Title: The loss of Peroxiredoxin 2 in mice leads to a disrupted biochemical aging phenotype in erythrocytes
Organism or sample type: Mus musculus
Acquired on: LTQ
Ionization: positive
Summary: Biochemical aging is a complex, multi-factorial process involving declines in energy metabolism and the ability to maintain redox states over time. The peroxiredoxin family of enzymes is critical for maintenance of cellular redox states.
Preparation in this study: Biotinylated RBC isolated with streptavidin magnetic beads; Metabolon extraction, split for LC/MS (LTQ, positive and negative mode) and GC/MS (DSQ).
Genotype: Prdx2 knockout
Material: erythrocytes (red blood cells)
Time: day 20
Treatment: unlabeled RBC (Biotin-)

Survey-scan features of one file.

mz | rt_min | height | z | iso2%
404.5 | 5.91 | 4.3e4 | - | -
182.1 | 5.91 | 3.5e4 | - | -
520.2 | 5.91 | 2.5e4 | - | -
482.3 | 5.91 | 2.3e4 | - | -
513.4 | 5.91 | 2.2e4 | - | -
514.2 | 5.91 | 1.9e4 | - | -
494.3 | 5.91 | 1.7e4 | - | -
523.6 | 5.91 | 1.2e4 | - | -
920.2 | 5.91 | 1.1e4 | - | -
683.6 | 5.91 | 1.1e4 | - | -
409.2 | 5.91 | 5.7e4 | - | -
825.3 | 5.91 | 5.6e4 | 1 | -
489.6 | 5.91 | 2.2e4 | - | -
429.4 | 5.91 | 1.6e4 | - | -
928.7 | 5.91 | 1.5e4 | - | -
444.2 | 5.91 | 1.5e4 | - | -
930.0 | 5.91 | 1.5e4 | - | -
406.3 | 5.92 | 7.5e4 | - | -
389.2 | 5.92 | 6.0e4 | - | -
777.6 | 5.92 | 5.2e4 | 1 | -
822.1 | 5.92 | 4.3e4 | - | -
123.1 | 5.92 | 2.5e4 | - | -
776.6 | 5.92 | 2.4e4 | - | -
849.6 | 5.92 | 2.3e4 | - | -
542.2 | 5.92 | 2.2e4 | - | -
912.7 | 5.92 | 1.4e4 | - | -
310.6 | 5.92 | 1.4e4 | - | -
264.0 | 5.92 | 1.2e4 | - | -
180.3 | 5.93 | 8.3e4 | - | -
192.2 | 5.93 | 1.6e4 | - | -
268.0 | 5.93 | 1.6e4 | - | -
328.1 | 5.93 | 1.5e4 | - | -
869.5 | 5.93 | 1.5e4 | - | -
430.1 | 5.93 | 1.4e4 | - | -
469.5 | 5.93 | 1.2e4 | - | -
332.2 | 5.93 | 1.1e4 | - | -
851.6 | 5.93 | 1.1e4 | - | -
388.2 | 5.93 | 7.8e4 | - | -
744.3 | 5.93 | 5.9e4 | - | -
186.2 | 5.93 | 2.8e4 | - | -
